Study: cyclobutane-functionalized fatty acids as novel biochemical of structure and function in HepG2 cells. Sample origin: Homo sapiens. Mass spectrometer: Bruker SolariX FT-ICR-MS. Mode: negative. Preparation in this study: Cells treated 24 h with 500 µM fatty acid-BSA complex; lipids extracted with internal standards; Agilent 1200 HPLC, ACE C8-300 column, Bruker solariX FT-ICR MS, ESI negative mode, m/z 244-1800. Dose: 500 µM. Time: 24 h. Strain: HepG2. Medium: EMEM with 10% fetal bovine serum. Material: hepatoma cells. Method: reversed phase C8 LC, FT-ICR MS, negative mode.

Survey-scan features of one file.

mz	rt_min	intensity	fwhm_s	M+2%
956.533	23.40	3.3e5	8	-
746.480	23.47	1.5e5	34	-
907.508	23.55	1.6e5	9	-
795.498	23.58	2.0e5	9	-
831.481	23.61	1.5e5	19	-
881.494	23.65	3.5e5	10	-
774.510	23.70	3.7e5	58	-
857.495	23.73	1.9e6	10	16
748.496	23.77	4.0e5	43	-
845.512	23.80	1.6e5	10	-
294.524	23.82	1.5e5	13	-
883.510	23.83	2.5e6	10	18
749.499	23.85	1.7e5	46	-
722.482	23.86	1.8e5	36	-
807.481	23.86	1.8e5	12	-
806.478	23.91	2.6e5	11	-
832.492	23.98	3.9e5	12	-
760.474	24.01	3.8e5	10	-
769.484	24.01	2.7e5	11	-
721.534	24.04	1.7e5	40	-
761.477	24.06	1.9e5	11	-
934.526	24.07	1.5e5	8	-
745.485	24.11	2.0e5	13	-
933.522	24.11	2.0e5	13	-
871.510	24.13	2.3e5	16	-
984.562	24.14	1.5e5	11	-
771.499	24.17	3.4e5	12	-
877.191	24.20	6.1e5	11	-
782.478	24.20	4.1e5	12	-
710.461	24.20	1.9e5	16	-
730.450	24.20	1.4e5	10	-
878.192	24.22	5.5e5	10	46
943.482	24.23	2.2e5	13	-
823.528	24.25	2.1e5	11	-
884.514	24.25	1.5e5	7	-
867.456	24.28	1.5e5	4	-
809.497	24.29	1.9e5	18	-
857.496	24.32	3.4e5	12	-
893.470	24.32	1.5e5	14	-
732.466	24.34	4.1e5	22	-
808.493	24.34	3.4e5	17	-
859.533	24.35	1.9e5	13	-
894.475	24.35	1.5e5	7	-
922.584	24.37	6.2e5	10	-
554.470	24.37	2.0e5	11	-
859.511	24.38	2.6e6	15	14
833.497	24.38	5.4e5	10	-
580.484	24.38	2.2e5	10	-
286.523	24.38	1.5e5	14	-
909.524	24.40	3.4e6	10	19
303.197	24.40	2.0e5	10	-
736.475	24.41	1.4e6	13	12
706.324	24.41	1.7e5	13	-
733.469	24.43	2.0e5	17	-
295.196	24.44	5.0e5	5	-
759.483	24.44	1.6e5	17	-
760.540	24.47	2.0e5	11	-
733.533	24.49	2.3e5	46	-
885.525	24.52	1.3e7	11	16
295.196	24.52	7.9e5	7	-
867.456	24.52	2.0e5	8	-
442.786	24.52	1.9e5	11	-
1771.983	24.55	2.7e5	9	102
953.508	24.55	1.8e5	14	-
850.537	24.59	3.7e5	57	-
686.462	24.59	3.6e5	13	-
906.590	24.59	2.9e5	12	-
935.537	24.64	1.6e5	8	-
713.480	24.68	2.7e5	13	-
858.506	24.70	2.4e5	12	-
924.600	24.70	1.4e5	9	-
797.514	24.73	3.7e5	12	-
851.541	24.73	2.4e5	25	-
696.284	24.74	2.9e5	12	-
873.525	24.76	6.3e5	9	-
744.546	24.76	2.3e5	10	-
786.488	24.77	3.2e5	9	-
563.332	24.80	1.7e5	8	-
747.501	24.82	1.6e6	10	10
799.530	24.82	3.6e5	8	-
834.486	24.82	2.6e5	14	-
834.507	24.85	2.9e6	16	14
278.188	24.85	1.8e5	15	-
1012.592	24.86	2.6e5	14	-
919.484	24.88	5.4e5	11	26
750.490	24.91	1.7e5	13	-
899.540	24.91	1.4e5	16	-
762.490	24.92	2.2e6	13	12
1038.607	24.92	1.5e5	13	-
921.501	24.97	2.5e5	9	-
788.504	24.98	2.2e6	11	16
911.539	24.98	1.8e6	9	-
951.205	25.01	7.6e5	9	70
885.525	25.03	2.2e6	10	-
895.486	25.06	4.6e5	10	44
758.480	25.09	3.7e5	20	-
955.523	25.10	1.6e5	13	-
887.541	25.12	1.4e7	10	17
295.868	25.12	8.6e5	10	-
1776.015	25.12	3.6e5	6	53
443.794	25.12	2.0e5	9	-
599.490	25.12	1.9e5	15	-
861.527	25.13	1.9e6	13	15
785.497	25.13	2.4e5	30	-
582.500	25.15	1.7e6	13	10
712.477	25.15	6.1e5	32	-
887.578	25.15	4.2e5	10	39
1627.001	25.16	2.4e5	8	-
1653.015	25.16	1.7e5	9	-
1699.010	25.18	2.0e5	11	-
861.549	25.18	1.4e5	23	-
784.494	25.19	4.2e5	31	-
950.613	25.19	3.3e5	8	-
859.503	25.19	1.5e5	9	-
734.354	25.21	2.8e5	9	-
810.509	25.24	2.7e6	15	18
270.187	25.24	1.7e5	15	-
875.541	25.25	3.6e5	11	-
915.560	25.25	1.6e5	16	-
734.481	25.25	1.4e5	22	-
901.555	25.27	2.6e5	9	-
859.667	25.27	1.5e5	7	-
761.499	25.28	7.4e5	26	-
1477.953	25.29	2.8e5	12	-
1549.963	25.29	2.2e5	9	-
808.469	25.29	1.8e5	74	-
738.491	25.31	9.5e6	14	11
863.542	25.31	5.2e5	12	22
369.262	25.31	1.6e5	14	-
246.178	25.32	6.0e5	13	-
1503.963	25.35	4.8e5	10	59
764.468	25.35	2.0e5	13	-
254.851	25.37	7.0e5	5	-
832.490	25.37	2.1e5	11	-
762.501	25.37	2.1e5	20	-
746.495	25.37	1.7e5	11	-
764.505	25.38	1.3e7	13	12
825.544	25.38	3.1e5	10	-
1525.972	25.38	2.0e5	19	-
760.495	25.40	1.7e6	22	-
1529.983	25.40	4.6e5	10	63
584.516	25.40	1.8e5	13	-
382.270	25.40	1.7e5	13	-
254.851	25.43	6.5e5	11	-
773.515	25.44	1.7e5	9	-
724.314	25.46	9.3e5	11	-
1066.635	25.49	9.9e5	6	22
947.513	25.49	6.8e5	9	26
939.569	25.50	1.4e5	13	-
1040.621	25.52	6.8e5	8	19
1269.697	25.52	1.7e5	6	-
688.478	25.53	2.1e6	14	11
786.510	25.55	1.4e6	25	15
836.523	25.55	1.2e6	19	14
798.509	25.55	1.9e5	39	-
1479.965	25.55	1.8e5	31	-
715.477	25.56	2.0e5	12	-
688.492	25.56	1.8e5	13	-
1403.947	25.56	1.5e5	10	-
238.178	25.58	4.0e5	7	-
775.531	25.58	3.1e5	5	-
828.546	25.58	2.5e5	28	-
688.463	25.58	1.7e5	8	-
714.464	25.59	2.5e5	13	-
1429.955	25.59	1.9e5	13	-
714.525	25.59	1.5e5	11	-
726.492	25.62	3.2e5	14	-
776.536	25.62	1.6e5	12	-
714.492	25.64	7.4e6	15	11
238.178	25.64	4.4e5	9	-
923.515	25.64	2.4e5	10	-
1455.971	25.64	2.2e5	19	-
1480.968	25.64	1.7e5	17	-
1530.986	25.64	1.5e5	10	-
1277.759	25.65	2.6e5	9	-
687.482	25.65	1.9e5	12	-
814.518	25.67	2.9e6	12	-
1629.017	25.67	2.2e5	13	-
717.501	25.67	1.5e5	13	-
1024.628	25.68	3.4e5	8	-
924.518	25.68	1.9e5	10	-
271.524	25.68	1.7e5	12	-
913.555	25.70	5.0e6	10	16
1025.219	25.70	8.4e5	10	-
752.506	25.70	7.4e5	19	-
304.541	25.70	2.8e5	8	-
1527.988	25.70	1.8e5	20	-
815.522	25.71	1.5e6	13	6
1026.220	25.71	8.8e5	9	53
1251.746	25.71	2.3e5	10	-
1655.034	25.71	2.1e5	8	-
1705.032	25.71	1.5e5	7	-
814.550	25.71	1.5e5	13	-
1456.976	25.73	2.5e5	13	-
1555.996	25.73	1.6e5	5	-
246.850	25.74	4.5e5	26	-
826.539	25.76	1.3e6	74	-
852.553	25.76	4.5e5	83	-
812.524	25.79	2.4e6	40	-
270.859	25.79	1.5e5	39	-
747.531	25.80	2.2e5	25	-
296.540	25.82	3.8e5	10	-
1054.636	25.82	3.0e5	8	-
812.544	25.82	1.9e5	29	-
1553.996	25.82	1.8e5	14	-
1631.025	25.82	1.8e5	19	-
889.556	25.83	6.4e6	10	17
722.497	25.83	3.5e5	12	-
778.520	25.83	1.7e5	15	-
824.479	25.85	2.8e5	9	-
889.594	25.86	2.2e5	9	-
762.383	25.88	2.9e5	9	-
747.531	25.88	2.1e5	4	-
1681.047	25.88	1.8e5	15	-
766.491	25.88	1.4e5	6	-
748.511	25.89	4.4e5	13	-
610.530	25.89	3.8e5	12	-
663.507	25.91	2.9e5	14	-
827.542	25.92	7.4e5	76	-
255.523	25.92	2.0e5	8	-
978.643	25.94	5.8e5	11	24
800.525	25.94	5.4e5	109	-
637.493	25.94	2.7e5	13	-
839.541	25.95	2.8e5	19	-
747.531	25.95	2.7e5	8	-
1004.657	25.98	3.0e5	13	-
858.504	25.98	1.7e5	22	-
747.549	26.00	3.2e6	122	-
838.538	26.04	5.0e5	18	-
639.508	26.04	4.2e5	16	-
748.534	26.04	1.5e5	29	-
774.510	26.06	1.1e6	109	-
702.493	26.06	3.4e5	14	-
801.528	26.06	2.9e5	59	-
1582.001	26.07	2.2e5	15	-
1493.035	26.07	1.6e5	13	-
1068.651	26.09	5.4e5	6	-
1533.001	26.09	3.3e5	12	-
748.452	26.09	1.6e5	14	-
827.083	26.09	1.5e5	65	-
790.520	26.10	8.0e6	20	12
255.523	26.10	5.5e5	7	-
263.523	26.10	4.5e5	19	-
752.344	26.12	1.7e6	10	8
962.649	26.12	2.3e5	8	-
1558.006	26.13	4.7e5	12	50
1532.000	26.13	4.1e5	11	-
1494.031	26.13	1.4e5	14	-
776.511	26.13	1.4e5	19	-
728.507	26.15	7.6e5	17	16
774.466	26.15	2.7e5	10	-
1522.013	26.15	1.9e5	31	-
1553.998	26.18	2.1e5	19	68
609.546	26.19	2.2e5	13	-
747.566	26.21	2.3e5	93	-
980.660	26.21	1.7e5	11	-
808.490	26.21	1.7e5	21	-
747.522	26.21	1.4e5	15	-
748.552	26.24	1.5e6	114	-
747.531	26.24	2.4e5	91	-
1580.003	26.24	1.7e5	19	-
775.514	26.25	5.3e5	93	-
1103.230	26.25	2.1e5	9	-
1496.998	26.25	1.9e5	30	-
249.198	26.25	1.8e5	116	-
1469.039	26.27	3.6e5	20	-
723.481	26.27	2.4e5	13	-
1018.672	26.27	1.7e5	13	-
255.857	26.28	4.9e5	12	-
725.497	26.28	2.1e5	18	-
1050.697	26.28	1.7e5	6	-
1471.045	26.28	1.7e5	25	-
1099.233	26.30	5.0e5	11	101
699.482	26.31	2.2e5	13	-
766.448	26.31	1.5e5	4	-
1470.043	26.33	3.6e5	19	-
1523.016	26.33	1.7e5	37	-
153.316	26.33	1.6e5	13	-
714.476	26.33	1.6e5	13	-
766.521	26.34	2.3e7	20	12
255.523	26.34	1.3e6	11	-
1548.027	26.34	1.7e5	19	-
1534.014	26.36	1.4e6	12	56
383.278	26.36	3.2e5	21	-
383.265	26.36	2.0e5	18	-
1279.774	26.36	1.9e5	5	-
1495.993	26.36	1.8e5	30	-
1561.024	26.36	1.8e5	9	-
714.492	26.37	1.8e6	17	-
1481.983	26.37	3.8e5	14	-
834.505	26.37	3.6e5	23	-
1507.995	26.39	8.8e5	14	60
816.534	26.39	5.3e5	14	-
1443.020	26.39	1.6e5	12	-
1549.029	26.39	1.5e5	21	-
740.507	26.40	8.5e6	53	-
246.850	26.40	5.2e5	28	-
689.522	26.40	4.3e5	14	-
1556.009	26.42	2.2e5	13	-
1483.996	26.43	4.8e5	20	-
691.537	26.45	9.7e5	15	13
690.525	26.45	2.8e5	12	-
740.542	26.45	1.5e5	25	-
1530.001	26.48	1.5e5	19	-
1457.987	26.49	2.2e5	22	-
717.494	26.49	2.2e5	13	-
1194.728	26.51	4.6e5	7	31
238.850	26.51	4.0e5	6	-
790.413	26.51	2.0e5	11	-
806.549	26.51	1.9e5	6	-
641.524	26.51	1.6e5	19	-
665.523	26.52	7.8e5	14	-
247.522	26.52	5.4e5	6	-
882.598	26.54	9.3e5	157	-
1168.713	26.55	2.0e5	9	-
1032.686	26.57	1.7e6	9	20
638.561	26.57	4.3e5	10	-
1472.001	26.57	2.0e5	25	-
788.525	26.58	1.5e6	31	-
665.578	26.58	1.7e5	13	-
819.553	26.58	1.4e5	12	-
716.481	26.60	4.0e5	13	-
717.494	26.60	3.6e5	7	-
690.590	26.60	2.5e5	12	-
1532.018	26.60	2.1e5	25	-
716.471	26.60	2.1e5	13	-
1705.153	26.60	1.8e5	7	-
1006.673	26.61	1.2e6	9	29
1433.986	26.61	3.0e5	13	-
358.269	26.61	1.7e5	18	-
716.508	26.63	1.1e7	17	11
238.850	26.63	6.9e5	14	-
690.493	26.63	2.8e5	16	-
664.575	26.63	2.8e5	13	-
870.644	26.64	5.9e5	9	-
755.525	26.64	4.1e5	26	-
1498.009	26.64	1.9e5	32	-
811.510	26.64	1.5e5	28	-
742.522	26.66	1.8e7	21	12
247.522	26.66	1.1e6	18	-
1460.004	26.66	1.0e6	13	51
793.539	26.66	9.3e5	30	-
716.492	26.66	9.2e5	18	-
743.542	26.66	6.2e5	20	71
716.484	26.66	4.0e5	9	-
818.550	26.66	2.3e5	38	-
1533.022	26.66	2.1e5	21	-
716.541	26.66	1.9e5	15	-
371.265	26.66	1.8e5	14	-
1486.011	26.67	7.0e5	17	50
1511.014	26.67	3.9e5	29	-
239.184	26.67	3.0e5	16	-
371.278	26.67	2.7e5	18	-
719.517	26.67	2.2e5	21	-
1475.017	26.67	1.7e5	13	-
1449.003	26.67	1.5e5	7	-
792.516	26.67	1.5e5	27	-
1435.992	26.67	1.4e5	14	-
751.511	26.69	9.3e5	13	29
742.496	26.69	6.1e5	22	-
871.647	26.69	4.0e5	9	-
784.492	26.69	2.3e5	19	-
792.535	26.70	1.9e6	28	-
742.539	26.70	1.3e6	21	-
754.522	26.70	8.9e5	31	-
844.629	26.70	3.1e5	9	-
810.507	26.70	2.9e5	28	-
1445.037	26.70	2.6e5	20	-
742.478	26.70	2.2e5	12	-
742.566	26.70	2.0e5	17	-
780.373	26.72	1.6e6	11	9
1016.693	26.73	3.5e5	11	-
1420.029	26.73	2.7e5	18	-
1473.005	26.73	2.3e5	22	-
1446.041	26.75	2.1e5	21	-
724.513	26.75	1.4e5	21	-
990.679	26.79	7.8e5	9	-
883.602	26.79	4.9e5	117	-
1415.047	26.81	2.6e5	13	-
1017.696	26.81	2.4e5	10	-
1173.247	26.82	6.5e5	9	-
717.536	26.82	3.0e5	21	-
854.649	26.82	2.5e5	11	-
239.198	26.82	2.0e5	14	-
637.577	26.84	3.1e5	9	-
1177.244	26.84	2.7e5	9	-
717.552	26.85	3.4e6	15	16
1416.049	26.85	2.1e5	13	-
828.636	26.88	2.3e5	9	-
1020.688	26.89	5.3e5	10	-
780.536	26.91	2.5e5	29	-
678.590	26.92	1.7e5	14	-
800.480	26.94	2.3e5	15	-
693.553	26.94	2.2e5	15	-
1021.691	26.95	3.0e5	11	-
776.507	26.95	1.4e5	8	-
750.527	26.97	4.4e5	10	-
992.694	26.98	2.3e5	9	-
1442.057	26.98	1.6e5	13	-
840.556	27.00	1.7e5	20	-
